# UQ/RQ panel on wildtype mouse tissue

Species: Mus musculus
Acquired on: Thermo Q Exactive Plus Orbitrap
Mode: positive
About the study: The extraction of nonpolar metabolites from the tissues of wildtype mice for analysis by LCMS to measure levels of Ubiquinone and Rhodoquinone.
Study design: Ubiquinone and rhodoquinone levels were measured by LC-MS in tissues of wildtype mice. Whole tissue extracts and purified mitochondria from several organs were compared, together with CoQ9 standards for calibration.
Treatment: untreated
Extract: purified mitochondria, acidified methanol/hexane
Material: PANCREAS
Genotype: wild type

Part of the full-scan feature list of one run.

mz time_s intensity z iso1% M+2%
795.410 583 9.4e4 - - -
926.756 583 2.1e5 1 61 17
780.426 583 1.0e5 - - -
778.560 583 9.7e4 - - -
902.748 583 9.0e4 - - -
827.469 583 1.0e5 - - -
947.563 583 3.1e5 1 75 37
970.367 583 2.8e5 1 60 -
805.455 583 1.6e5 1 77 35
960.332 583 1.0e5 1 65 -
821.940 584 1.4e5 1 41 -
969.365 584 1.2e5 - - -
779.431 584 1.8e5 - - -
821.442 584 1.2e6 1 64 24
805.034 584 1.0e5 - - -
834.951 584 1.0e5 2 93 -
792.981 584 2.5e5 1 51 -
793.492 584 1.9e5 2 67 -
946.568 584 1.7e5 - - -
778.429 584 1.1e5 - - -
886.449 584 1.1e5 - - -
868.448 584 9.9e4 - - -
820.935 584 8.4e4 - - -
868.457 584 1.1e5 - - -
863.468 584 1.0e5 - - -
776.544 584 8.6e4 - - -
900.741 584 5.4e5 1 55 -
848.461 584 3.4e5 1 59 32
802.477 584 1.4e5 - - -
834.453 584 1.3e5 1 71 -
861.448 584 1.2e5 1 72 -
851.462 584 1.2e5 2 58 -
843.460 584 1.2e5 - - -
764.234 584 1.1e5 1 49 -
764.294 584 1.1e5 - - -
722.513 585 2.7e6 - - -
820.441 585 7.5e5 - - -
857.417 585 4.8e5 1 56 75
893.461 585 4.2e5 1 76 35
847.460 585 3.7e5 - - -
892.464 585 2.3e5 - - -
883.433 585 1.9e5 1 89 -
885.450 585 1.9e5 - - -
805.997 585 1.6e5 - - -
857.956 585 1.5e5 1 44 -
702.543 585 1.3e5 - - -
856.965 585 1.3e5 - - -
828.477 585 1.2e5 - - -
870.465 585 1.2e5 1 73 54
844.449 585 1.2e5 - - -
867.441 585 1.2e5 - - -
845.455 585 1.1e5 - - -
864.456 585 1.1e5 - - -
869.466 585 1.1e5 2 77 -
881.508 585 1.1e5 - - -
828.990 585 1.1e5 1 81 -
855.469 585 1.0e5 2 90 -
783.997 585 1.0e5 - - -
784.987 585 9.5e4 2 74 -
806.989 585 8.6e4 - - -
846.459 585 2.8e5 - - -
816.663 585 2.5e5 1 44 -
944.485 585 2.2e5 1 71 -
880.493 585 8.5e4 - - -
814.661 585 1.3e5 - - -
623.503 586 8.5e5 1 46 -
807.577 586 2.9e5 - - -
828.496 586 1.0e5 - - -
794.568 586 9.1e4 - - -
764.523 586 1.5e7 1 48 -
762.607 586 1.9e6 - - -
723.516 586 1.2e6 1 28 -
786.603 586 8.1e5 - - -
780.557 586 2.3e5 - - -
875.489 586 8.8e4 - - -
916.452 586 1.1e5 - - -
787.621 586 3.9e5 - - -
763.611 586 8.9e5 - - -
806.570 586 5.1e5 - - -
764.816 586 1.0e5 - - -
890.648 587 1.6e5 1 52 -
814.651 587 1.2e5 - - -
885.441 587 8.6e4 - - -
781.565 587 1.3e5 - - -
943.492 587 1.5e5 - - -
860.436 587 9.4e4 - - -
864.432 587 9.3e4 - - -
790.536 587 5.4e6 1 49 -
793.553 587 1.8e5 - - -
796.585 588 9.0e4 - - -
837.546 588 2.6e6 1 35 -
651.533 588 5.4e5 - - -
710.511 588 8.7e4 - - -
649.518 588 2.5e5 1 52 -
874.485 588 1.3e5 - - -
971.440 588 1.2e5 1 54 -
925.518 588 8.9e4 - - -
836.543 588 5.0e6 - - -
945.457 588 1.0e5 - - -
859.407 588 8.8e4 1 62 -
839.556 588 2.5e5 - - -
652.536 588 2.6e5 1 36 -
859.533 588 2.1e5 - - -
890.633 588 2.0e5 - - -
968.501 588 1.0e5 - - -
973.439 588 9.3e4 - - -
994.516 589 8.7e4 1 54 -
913.454 589 1.8e5 - - -
915.463 589 1.2e5 - - -
881.494 589 9.8e4 - - -
891.638 589 1.1e5 1 66 -
854.413 590 3.6e5 - - -
814.547 590 1.2e5 - - -
944.496 590 1.1e5 - - -
914.459 590 1.0e5 - - -
856.414 590 2.2e5 - - -
880.423 590 1.8e5 - - -
882.451 590 1.0e5 - - -
890.463 591 2.7e5 - - -
772.514 591 8.9e4 - - -
855.414 591 1.9e5 - - -
942.485 591 1.8e5 - - -
885.553 591 8.5e4 - - -
941.485 592 3.0e5 - - -
891.467 592 1.6e5 - - -
830.411 592 1.1e5 - - -
844.465 593 1.1e5 - - -
818.441 595 9.4e4 - - -
816.655 598 1.0e5 - - -
771.584 598 1.0e5 - - -
771.525 600 1.2e5 - - -
940.527 600 9.4e4 - - -
920.572 600 8.7e4 - - -
811.606 601 3.5e5 - - -
785.596 601 1.7e5 - - -
946.582 601 1.7e5 1 53 -
809.486 601 9.0e4 - - -
814.520 601 1.5e5 - - -
812.526 601 8.6e5 - - -
786.501 601 8.5e5 1 46 -
804.555 601 3.2e5 - - -
809.464 601 1.3e5 - - -
762.502 601 9.3e5 1 44 -
808.482 601 2.6e5 - - -
880.493 601 1.8e5 - - -
881.510 602 3.4e5 1 52 25
903.473 602 1.1e5 - - -
862.562 602 1.0e5 - - -
770.499 602 3.9e5 1 59 -
784.476 602 2.4e5 1 52 -
931.529 602 2.2e5 1 54 -
903.495 602 1.1e5 - - -
909.545 602 7.2e5 1 52 26
858.525 602 5.9e5 1 70 -
813.535 602 4.4e5 - - -
834.502 602 3.1e5 1 50 -
788.500 602 2.3e5 - - -
785.587 602 1.5e5 - - -
805.558 602 1.5e5 - - -
878.596 602 1.1e5 - - -
907.516 602 1.5e5 1 54 -
772.507 602 1.0e5 1 32 -
808.592 602 1.7e5 - - -
877.566 603 1.3e5 - - -
828.556 603 1.1e5 - - -
793.536 603 1.0e5 - - -
826.575 603 1.5e5 1 49 -
802.466 604 1.5e5 - - -
874.492 604 1.1e5 - - -
778.467 604 1.6e5 1 44 -
804.543 604 1.6e5 - - -
828.493 604 1.1e5 - - -
925.517 604 1.2e5 - - -
902.586 604 1.7e5 - - -
600.507 606 2.2e5 - - -
762.601 607 1.0e6 - - -
740.523 610 6.5e6 1 46 -
786.507 611 9.3e4 - - -
770.539 611 1.9e5 - - -
886.548 615 8.4e4 - - -
690.506 616 1.4e5 - - -
818.590 617 9.7e4 - - -
818.581 620 8.7e4 - - -
746.575 621 3.8e5 - - -
748.526 621 4.1e6 - - -
607.500 621 8.4e4 - - -
766.537 622 5.7e6 1 47 -
749.530 622 2.0e6 - - -
818.587 622 8.9e4 - - -
771.528 623 9.8e4 - - -
774.541 631 1.2e6 - - -
770.542 631 1.6e5 - - -
775.544 632 5.8e5 - - -
771.526 632 8.6e4 - - -
886.548 632 8.9e4 - - -
747.580 633 1.8e5 - - -
738.504 637 2.2e5 - - -
718.529 640 4.5e5 - - -
739.507 640 1.0e5 - - -
716.523 640 3.8e6 - - -
719.533 641 9.6e4 - - -
778.558 641 1.2e5 1 48 -
717.526 642 1.7e6 - - -
770.549 646 1.1e5 - - -
886.552 648 8.6e4 - - -
747.527 650 1.3e5 - - -
772.530 650 9.7e4 - - -
805.567 650 9.2e4 - - -
746.522 651 2.8e5 - - -
816.667 651 1.7e5 - - -
806.568 659 2.0e5 - - -
780.433 659 1.9e5 - - -
798.445 659 1.0e5 - - -
822.450 660 8.9e4 - - -
781.436 660 1.2e5 - - -
943.482 660 1.1e5 1 77 -
782.458 661 1.0e5 - - -
